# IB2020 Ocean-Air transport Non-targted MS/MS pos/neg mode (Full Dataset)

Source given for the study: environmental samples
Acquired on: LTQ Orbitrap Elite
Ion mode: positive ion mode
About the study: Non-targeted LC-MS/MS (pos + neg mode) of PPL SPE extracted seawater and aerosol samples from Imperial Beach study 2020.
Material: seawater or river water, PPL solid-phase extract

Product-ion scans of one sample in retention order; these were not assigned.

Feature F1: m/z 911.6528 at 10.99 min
909.6433 100
911.6495 90

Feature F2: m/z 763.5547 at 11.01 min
166.8107 1
763.5496 100

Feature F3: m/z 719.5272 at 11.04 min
719.5247 100

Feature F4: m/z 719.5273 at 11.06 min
719.5245 100
719.6359 3
719.6817 3

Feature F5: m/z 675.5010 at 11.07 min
675.4985 100

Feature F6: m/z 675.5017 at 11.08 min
675.4983 100

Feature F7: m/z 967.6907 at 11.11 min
967.6849 100
967.8584 3
967.9308 3

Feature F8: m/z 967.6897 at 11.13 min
967.6856 100
967.8536 4
967.9321 4

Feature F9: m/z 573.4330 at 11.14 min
573.4307 100

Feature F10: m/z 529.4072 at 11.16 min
529.4049 100

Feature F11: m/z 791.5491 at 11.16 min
791.5447 100
791.7263 3

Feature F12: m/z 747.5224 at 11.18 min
747.5188 100

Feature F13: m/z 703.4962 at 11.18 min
703.4931 100

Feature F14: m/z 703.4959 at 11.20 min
703.4935 100

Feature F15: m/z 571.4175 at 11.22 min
571.4144 100

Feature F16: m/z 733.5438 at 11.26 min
733.5401 100

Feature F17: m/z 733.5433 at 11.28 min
733.5404 100
733.6566 3
733.7026 3

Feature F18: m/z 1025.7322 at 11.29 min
1025.7268 100
1025.9120 3
1025.9949 4

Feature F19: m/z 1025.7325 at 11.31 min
1025.7274 100
1025.9154 3
1025.9952 3

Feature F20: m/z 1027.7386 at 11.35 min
1025.7262 100
1025.9047 5
1025.9939 4
1027.7322 79

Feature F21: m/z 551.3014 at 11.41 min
519.2678 1
522.2719 1
523.3026 4
524.3007 1
551.2958 100

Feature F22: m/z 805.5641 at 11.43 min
51.0093 1
83.9909 1
144.0542 1
306.8124 1
531.4141 1
568.6777 1
661.4235 1
749.7467 1
758.2386 1
805.5603 100

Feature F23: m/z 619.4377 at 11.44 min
619.4362 100
619.5621 3

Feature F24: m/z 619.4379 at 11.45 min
619.4357 100

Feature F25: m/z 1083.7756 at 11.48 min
1083.7678 100
1083.9634 5
1084.0554 5

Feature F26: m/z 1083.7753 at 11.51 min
1083.7686 100
1083.9666 5
1084.0571 5

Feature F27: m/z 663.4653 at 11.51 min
385.2700 1
663.4617 100

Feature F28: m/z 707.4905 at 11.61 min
706.4785 2
707.4884 100
707.5936 3
707.6429 3

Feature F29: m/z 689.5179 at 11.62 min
688.5010 6
689.5139 100

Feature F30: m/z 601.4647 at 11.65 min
601.4622 100
